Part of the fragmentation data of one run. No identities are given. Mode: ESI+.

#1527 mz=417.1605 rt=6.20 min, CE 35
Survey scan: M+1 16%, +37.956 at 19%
ProductMz|relative abundance
129.051|207
165.194|61
179.190|118
249.141|196
255.038|1000
272.313|466
302.083|293
323.953|134
324.828|165
328.151|107
329.082|355
330.013|64
375.432|127
388.300|150
389.140|135
399.137|392
400.307|146
401.346|245

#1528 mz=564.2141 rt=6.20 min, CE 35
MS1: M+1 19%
ProductMz|relative abundance
162.978|35
237.031|25
255.013|1000
324.996|30
416.189|72
416.860|384

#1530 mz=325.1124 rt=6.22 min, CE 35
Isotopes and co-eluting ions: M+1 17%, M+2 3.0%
ProductMz|relative abundance
127.050|80
144.976|103
163.023|146
217.127|29
223.203|23
229.161|22
247.096|42
252.993|126
258.905|170
268.211|51
271.090|302
288.258|224
288.918|1000
307.016|71

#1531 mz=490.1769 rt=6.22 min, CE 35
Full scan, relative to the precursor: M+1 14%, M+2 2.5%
ProductMz|relative abundance
148.047|1000
471.837|59

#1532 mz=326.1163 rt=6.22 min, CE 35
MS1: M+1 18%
ProductMz|relative abundance
128.151|56
144.905|53
146.003|67
162.943|87
163.941|64
224.104|67
235.813|185
242.056|35
253.769|68
268.190|110
269.130|699
270.110|189
271.986|293
282.124|188
289.313|323
289.965|1000
308.093|78
316.800|171

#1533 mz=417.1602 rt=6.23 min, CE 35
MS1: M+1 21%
ProductMz|relative abundance
163.032|466
207.212|163
254.242|217
254.928|672
285.272|283
325.126|341
326.820|1000
328.986|750
332.973|179
340.690|556
346.934|179
351.098|382
370.192|168
375.005|179
384.087|291
389.345|152
399.138|952
400.290|522

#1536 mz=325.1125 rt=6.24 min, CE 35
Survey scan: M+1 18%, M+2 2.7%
ProductMz|relative abundance
127.146|72
145.049|107
163.021|148
199.071|27
217.049|26
223.051|29
247.108|41
252.935|116
257.867|25
258.933|189
268.139|76
271.010|337
288.299|343
288.960|1000
306.991|74

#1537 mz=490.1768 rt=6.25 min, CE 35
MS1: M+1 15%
ProductMz|relative abundance
148.062|1000
310.072|38
324.970|24
471.676|43

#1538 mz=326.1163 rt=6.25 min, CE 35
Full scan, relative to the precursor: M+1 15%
ProductMz|relative abundance
128.023|211
145.120|142
162.912|196
200.143|92
212.173|103
213.032|91
223.880|95
235.906|292
245.215|92
254.144|237
260.056|76
267.949|244
269.159|942
270.219|334
272.159|685
282.084|393
290.079|1000
307.782|191

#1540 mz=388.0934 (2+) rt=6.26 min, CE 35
ProductMz|relative abundance
119.078|134
120.240|22
133.077|191
135.050|1000
136.042|203
137.041|74
151.059|97
151.981|43
201.449|21
280.056|25
289.096|47
298.043|924
304.829|32
316.990|32
354.668|32
357.085|39
371.462|21
414.729|34

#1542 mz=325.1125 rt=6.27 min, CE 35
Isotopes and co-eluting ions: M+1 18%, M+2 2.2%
ProductMz|relative abundance
127.116|67
145.080|69
163.035|137
222.969|34
229.071|24
247.146|32
253.099|78
258.822|126
268.201|97
269.223|22
271.030|266
288.771|1000
306.990|64

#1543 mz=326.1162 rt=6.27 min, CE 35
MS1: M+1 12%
ProductMz|relative abundance
128.147|36
144.981|78
162.981|58
164.115|79
211.889|22
235.963|113
245.097|81
254.093|54
260.195|38
264.175|27
268.188|127
269.179|649
270.304|188
272.007|228
282.201|132
289.832|1000
308.105|120
317.178|93

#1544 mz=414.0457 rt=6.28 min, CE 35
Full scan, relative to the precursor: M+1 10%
ProductMz|relative abundance
294.122|27
306.003|25
324.066|1000
395.870|103

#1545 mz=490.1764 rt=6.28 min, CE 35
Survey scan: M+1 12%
ProductMz|relative abundance
148.139|1000
176.074|37
472.140|97

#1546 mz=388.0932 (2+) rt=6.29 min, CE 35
ProductMz|relative abundance
114.786|26
119.106|101
133.056|143
135.032|747
135.974|71
151.146|120
243.392|35
244.310|22
270.990|27
289.098|163
296.631|39
298.057|1000
341.376|40
343.231|26
357.250|57
370.158|39
405.179|30

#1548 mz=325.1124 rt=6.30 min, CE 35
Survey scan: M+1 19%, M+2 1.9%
ProductMz|relative abundance
127.092|74
144.977|74
163.042|111
216.921|21
223.081|31
229.070|23
246.986|33
253.054|85
258.268|34
259.000|114
268.151|247
269.191|56
270.975|271
288.818|1000
307.076|64

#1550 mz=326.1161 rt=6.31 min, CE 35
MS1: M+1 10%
ProductMz|relative abundance
128.115|84
145.071|30
162.870|46
164.108|43
236.228|139
245.191|45
259.778|96
268.280|219
269.133|1000
270.228|404
272.175|136
282.069|123
287.967|41
289.214|59
289.869|474
298.133|36
307.986|125
316.783|38

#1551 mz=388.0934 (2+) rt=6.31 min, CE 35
ProductMz|relative abundance
119.094|120
120.072|38
133.106|35
134.001|25
135.123|576
136.057|45
151.109|53
152.312|25
168.792|23
289.056|67
297.910|1000
356.039|27
370.283|58

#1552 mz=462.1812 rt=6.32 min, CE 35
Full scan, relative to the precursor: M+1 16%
ProductMz|relative abundance
148.096|1000
178.140|81
191.133|26
193.158|212
194.050|21
207.032|194
208.234|45
209.180|44
278.880|47
282.049|90
309.132|152
338.937|75
368.745|74
393.792|24
398.797|88
444.056|51

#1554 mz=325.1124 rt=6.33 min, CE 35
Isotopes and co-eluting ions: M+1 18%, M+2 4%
ProductMz|relative abundance
97.084|21
127.099|71
145.078|85
162.915|158
216.780|33
229.107|27
247.090|44
252.987|104
258.943|126
268.147|622
269.197|131
270.944|277
288.812|1000
307.072|76

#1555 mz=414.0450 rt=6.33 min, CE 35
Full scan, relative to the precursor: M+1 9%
ProductMz|relative abundance
294.223|24
306.096|40
323.930|1000
346.070|93
353.970|51
368.302|47
395.277|42
395.956|140

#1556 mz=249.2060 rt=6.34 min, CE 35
ProductMz|relative abundance
101.007|51
115.035|290
117.069|108
173.051|1000
175.055|76
230.956|86

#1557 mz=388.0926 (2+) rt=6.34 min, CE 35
ProductMz|relative abundance
119.086|26
134.105|27
135.112|171
151.115|23
288.973|131
298.000|1000
370.014|24
371.112|24

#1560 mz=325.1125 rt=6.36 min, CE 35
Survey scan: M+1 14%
ProductMz|relative abundance
127.080|81
135.147|48
145.034|92
163.073|103
212.114|45
216.941|35
229.068|71
240.960|23
246.997|30
253.038|78
258.050|24
258.965|124
268.153|1000
269.214|160
271.007|243
288.264|144
288.987|624
307.042|115

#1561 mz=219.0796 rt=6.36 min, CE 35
ProductMz|relative abundance
84.117|451
113.102|232
140.983|129
149.110|209
156.098|255
159.103|181
163.203|413
173.120|456
175.184|532
177.156|128
183.065|118
184.091|332
187.098|262
189.092|155
191.063|437
201.026|1000
202.119|640
203.249|500

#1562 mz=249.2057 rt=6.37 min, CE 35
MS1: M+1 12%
ProductMz|relative abundance
101.007|65
117.017|104
173.031|1000
174.964|66
230.947|94

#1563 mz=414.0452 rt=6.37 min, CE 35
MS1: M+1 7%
ProductMz|relative abundance
187.215|54
219.060|78
231.055|54
274.988|65
282.052|65
285.248|57
299.296|43
302.250|67
305.759|63
323.982|1000
338.974|74
346.048|112
381.434|53
385.422|98
395.275|501
395.960|217
397.450|96
399.201|102

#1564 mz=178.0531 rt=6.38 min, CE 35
ProductMz|relative abundance
88.028|1000
90.995|138

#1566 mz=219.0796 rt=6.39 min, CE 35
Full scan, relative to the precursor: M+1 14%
ProductMz|relative abundance
90.090|104
130.071|933
140.987|253
157.012|192
159.045|144
160.977|250
162.839|232
173.081|622
174.137|102
175.153|485
177.071|272
177.938|114
184.040|337
186.982|888
191.083|530
201.079|937
202.092|563
203.253|1000

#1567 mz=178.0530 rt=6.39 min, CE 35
ProductMz|relative abundance
88.043|1000
90.988|119

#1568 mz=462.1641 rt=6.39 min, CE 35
ProductMz|relative abundance
178.068|1000
193.168|28
207.136|22
284.707|27

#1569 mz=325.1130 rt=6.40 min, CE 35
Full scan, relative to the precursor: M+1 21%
ProductMz|relative abundance
127.117|30
135.156|38
145.086|32
162.976|42
212.200|25
229.047|42
258.966|33
268.136|1000
269.213|192
270.980|57
289.057|184
307.137|104

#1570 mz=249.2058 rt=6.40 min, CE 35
ProductMz|relative abundance
101.079|62
115.088|348
117.142|129
173.016|1000
175.146|67
231.121|91

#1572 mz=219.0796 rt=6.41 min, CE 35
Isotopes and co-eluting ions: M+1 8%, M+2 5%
ProductMz|relative abundance
133.134|208
145.185|299
149.122|242
157.064|221
159.081|196
161.041|332
163.191|321
169.039|110
172.912|633
174.993|901
177.138|261
183.917|315
186.951|1000
189.103|119
191.112|499
201.176|973
201.994|448
203.221|930

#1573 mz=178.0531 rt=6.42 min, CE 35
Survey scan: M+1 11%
ProductMz|relative abundance
88.040|1000
90.984|144

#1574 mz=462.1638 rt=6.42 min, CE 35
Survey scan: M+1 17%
ProductMz|relative abundance
178.047|1000

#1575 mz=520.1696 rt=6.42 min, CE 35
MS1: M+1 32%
ProductMz|relative abundance
178.054|1000
338.794|23
339.751|124
357.070|53
357.875|98

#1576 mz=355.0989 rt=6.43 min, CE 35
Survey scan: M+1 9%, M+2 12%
ProductMz|relative abundance
178.028|1000
267.061|190
284.890|39
309.117|43

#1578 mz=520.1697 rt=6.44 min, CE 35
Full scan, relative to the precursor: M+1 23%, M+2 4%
ProductMz|relative abundance
178.095|1000
339.018|38
339.833|112
357.261|43
357.916|99

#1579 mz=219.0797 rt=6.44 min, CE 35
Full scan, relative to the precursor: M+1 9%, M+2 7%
ProductMz|relative abundance
130.067|297
141.122|160
147.192|122
159.035|154
161.074|270
162.942|370
173.121|424
175.079|358
177.118|197
184.072|121
185.950|124
186.943|809
189.122|192
191.065|561
198.214|1000
201.243|848
202.062|336
203.108|242

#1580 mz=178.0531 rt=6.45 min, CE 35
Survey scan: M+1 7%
ProductMz|relative abundance
88.046|1000
90.952|122

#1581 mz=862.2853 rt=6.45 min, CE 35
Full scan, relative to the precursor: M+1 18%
ProductMz|relative abundance
681.949|512
789.112|1000
845.192|801

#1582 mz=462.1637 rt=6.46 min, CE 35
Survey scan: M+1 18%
ProductMz|relative abundance
165.090|29
177.231|43
178.047|170
191.226|98
193.023|1000
194.136|193
207.091|812
208.165|109
209.008|149
211.101|120
211.962|58
224.986|312
232.052|44
302.803|45
399.006|174
443.748|128
445.051|179

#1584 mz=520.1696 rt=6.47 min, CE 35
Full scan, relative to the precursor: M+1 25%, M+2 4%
ProductMz|relative abundance
178.052|1000
338.938|26
357.049|21
357.849|108

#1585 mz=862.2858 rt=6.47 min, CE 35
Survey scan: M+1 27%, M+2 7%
ProductMz|relative abundance
261.152|318
483.643|1000
649.396|298

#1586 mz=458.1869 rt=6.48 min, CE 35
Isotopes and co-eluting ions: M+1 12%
ProductMz|relative abundance
296.103|1000
359.385|388
393.302|196
423.003|315

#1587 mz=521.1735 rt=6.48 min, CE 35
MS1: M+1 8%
ProductMz|relative abundance
178.115|1000
179.151|672
247.074|38
266.152|122
267.328|74
281.141|54
283.256|150
297.054|50
340.002|188
342.938|58
358.736|102
430.840|69
458.887|46
475.048|196
502.849|22
504.930|348

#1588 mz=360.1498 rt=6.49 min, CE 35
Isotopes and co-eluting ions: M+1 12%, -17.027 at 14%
ProductMz|relative abundance
127.108|39
145.011|39
162.972|40
180.201|60
198.127|68
276.844|51
289.007|159
306.699|145
324.157|226
324.902|1000
341.926|66
342.854|725

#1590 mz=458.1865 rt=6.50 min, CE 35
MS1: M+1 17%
ProductMz|relative abundance
218.084|769
278.221|1000
295.975|377
341.952|253
377.195|637

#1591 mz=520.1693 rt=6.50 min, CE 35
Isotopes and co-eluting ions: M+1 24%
ProductMz|relative abundance
178.083|1000
339.099|53
339.723|123
357.143|47
357.844|107

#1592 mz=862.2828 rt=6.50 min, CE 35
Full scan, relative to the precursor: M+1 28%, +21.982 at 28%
ProductMz|relative abundance
778.981|530
816.454|1000

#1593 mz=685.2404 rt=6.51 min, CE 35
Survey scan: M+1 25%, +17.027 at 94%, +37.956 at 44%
ProductMz|relative abundance
252.150|77
282.109|113
325.022|47
340.981|450
342.091|1000
355.129|158
356.065|92
357.774|128
401.044|40
429.008|509
430.191|367
476.351|64
522.447|24
542.081|221
625.596|88
644.008|26
667.845|137
668.957|48

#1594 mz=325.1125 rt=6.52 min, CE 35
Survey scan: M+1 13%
ProductMz|relative abundance
97.027|23
109.124|23
127.080|140
145.029|185
162.907|242
212.169|28
216.979|32
223.240|36
247.048|56
253.150|133
259.077|131
268.159|820
269.172|168
270.960|392
289.057|1000
306.964|102

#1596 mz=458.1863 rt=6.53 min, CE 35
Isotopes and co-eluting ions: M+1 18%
ProductMz|relative abundance
250.255|306
278.024|447
296.792|1000
315.137|855
327.924|624
340.709|258
440.216|553

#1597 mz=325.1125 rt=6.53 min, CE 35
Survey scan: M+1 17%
ProductMz|relative abundance
127.099|132
145.004|139
162.933|221
199.116|24
211.035|22
212.159|20
217.043|45
222.965|45
246.962|45
253.038|94
258.753|177
268.128|601
269.275|156
271.050|323
288.208|277
288.911|1000
307.127|82

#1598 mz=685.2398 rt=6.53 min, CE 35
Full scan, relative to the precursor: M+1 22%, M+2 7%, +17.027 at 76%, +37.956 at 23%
ProductMz|relative abundance
221.142|74
223.927|52
252.005|38
281.058|60
288.177|37
324.720|57
326.069|66
341.170|841
342.212|736
355.237|166
356.138|78
359.758|118
429.228|447
429.916|1000
487.914|73
625.497|70
666.461|43
667.941|60

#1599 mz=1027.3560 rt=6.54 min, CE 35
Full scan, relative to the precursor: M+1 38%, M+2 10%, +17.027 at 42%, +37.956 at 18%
ProductMz|relative abundance
895.301|1000
932.861|759

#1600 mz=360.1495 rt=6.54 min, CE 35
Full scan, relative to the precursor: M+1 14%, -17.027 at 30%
ProductMz|relative abundance
127.066|37
145.006|30
163.088|49
180.062|47
198.150|47
258.921|44
276.940|25
288.848|171
306.209|24
306.915|89
324.743|1000
342.156|100
342.858|522

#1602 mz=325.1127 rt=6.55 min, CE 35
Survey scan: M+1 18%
ProductMz|relative abundance
127.120|171
145.026|184
162.992|237
216.977|28
223.080|29
229.175|21
247.029|52
253.062|111
258.722|233
268.167|655
269.253|128
271.022|406
288.330|274
289.052|1000
307.007|105

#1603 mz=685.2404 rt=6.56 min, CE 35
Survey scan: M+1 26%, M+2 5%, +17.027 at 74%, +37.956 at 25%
ProductMz|relative abundance
207.257|523
241.986|44
267.122|156
281.263|71
298.724|159
326.140|72
341.037|662
342.004|380
355.097|293
356.313|154
428.882|502
430.099|1000
443.347|115
445.988|48
571.302|152
623.723|75
667.867|43
669.298|66

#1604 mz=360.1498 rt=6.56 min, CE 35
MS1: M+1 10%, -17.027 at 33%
ProductMz|relative abundance
145.029|38
162.860|54
180.130|66
198.100|49
258.769|43
276.282|21
276.934|47
288.985|140
306.131|35
306.921|98
324.083|123
324.878|1000
342.790|741

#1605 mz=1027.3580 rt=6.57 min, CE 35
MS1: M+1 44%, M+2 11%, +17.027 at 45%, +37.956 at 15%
ProductMz|relative abundance
1009.380|1000

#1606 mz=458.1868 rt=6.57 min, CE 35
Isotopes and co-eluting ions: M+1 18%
ProductMz|relative abundance
204.158|183
205.929|250
278.003|551
295.696|141
310.199|84
335.403|511
341.120|181
342.376|307
370.007|1000
416.021|533
430.418|270
440.251|393

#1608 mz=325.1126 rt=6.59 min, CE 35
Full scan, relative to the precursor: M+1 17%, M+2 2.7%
ProductMz|relative abundance
97.082|24
127.070|126
145.107|161
162.994|209
199.047|22
217.025|30
223.066|28
229.127|26
247.066|57
252.954|95
259.139|92
268.203|678
269.260|139
271.146|291
288.173|180
288.967|1000
306.992|69

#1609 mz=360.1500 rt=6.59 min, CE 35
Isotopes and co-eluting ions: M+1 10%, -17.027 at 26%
ProductMz|relative abundance
127.165|62
144.951|38
163.076|56
180.112|60
198.127|71
258.804|50
276.715|56
288.951|206
307.130|72
324.195|239
324.929|1000
342.108|156
342.826|600

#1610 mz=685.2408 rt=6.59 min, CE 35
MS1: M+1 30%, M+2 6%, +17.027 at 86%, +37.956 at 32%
ProductMz|relative abundance
220.990|59
296.360|78
325.110|166
326.378|52
341.027|804
342.089|449
355.203|234
356.037|267
359.063|137
359.776|73
398.884|70
429.034|531
430.083|1000
440.205|85
445.517|97
505.779|237
540.942|54
669.223|113

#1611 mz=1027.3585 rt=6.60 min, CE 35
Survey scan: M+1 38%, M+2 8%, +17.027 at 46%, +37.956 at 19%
ProductMz|relative abundance
587.409|930
1008.802|1000

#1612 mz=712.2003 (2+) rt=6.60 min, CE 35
ProductMz|relative abundance
288.954|70
369.928|242
397.000|29
516.811|24
540.883|1000
576.828|66
738.866|280

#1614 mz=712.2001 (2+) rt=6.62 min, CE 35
ProductMz|relative abundance
288.964|74
370.050|263
396.914|45
516.877|28
540.933|1000
576.955|82
738.883|282

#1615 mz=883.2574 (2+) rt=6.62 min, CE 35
ProductMz|relative abundance
654.874|335
711.642|1000
739.147|953

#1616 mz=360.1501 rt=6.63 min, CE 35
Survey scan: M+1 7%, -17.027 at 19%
ProductMz|relative abundance
127.075|28
144.973|36
163.090|53
180.147|42
198.080|50
258.802|47
276.856|40
289.149|124
306.929|120
324.109|171
324.864|1000
342.288|185
343.007|491

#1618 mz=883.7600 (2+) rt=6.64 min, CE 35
ProductMz|relative abundance
294.928|32
306.767|23
540.994|522
712.042|1000
712.769|43
738.646|44
739.280|48

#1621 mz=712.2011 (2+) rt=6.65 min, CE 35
ProductMz|relative abundance
289.053|46
324.905|39
370.123|252
396.974|34
451.114|33
459.674|28
540.982|1000
558.660|24
576.811|37
738.990|256

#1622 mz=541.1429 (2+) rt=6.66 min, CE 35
ProductMz|relative abundance
279.979|33
288.992|290
324.789|35
369.881|1000
396.979|48
451.067|36
486.683|27
516.741|51
558.818|23
576.914|228
736.606|134
738.310|62
738.946|659

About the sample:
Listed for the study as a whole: Allium tuberosum, Allium fistulosum x Allium tuberosum, Allium fistulosum, blank sample
Acquired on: LTQ-FT (Thermo Fisher Scientific)
Sample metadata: tissue: leaf; cultivar: Nissatonegi; organism: Allium fistulosum
Data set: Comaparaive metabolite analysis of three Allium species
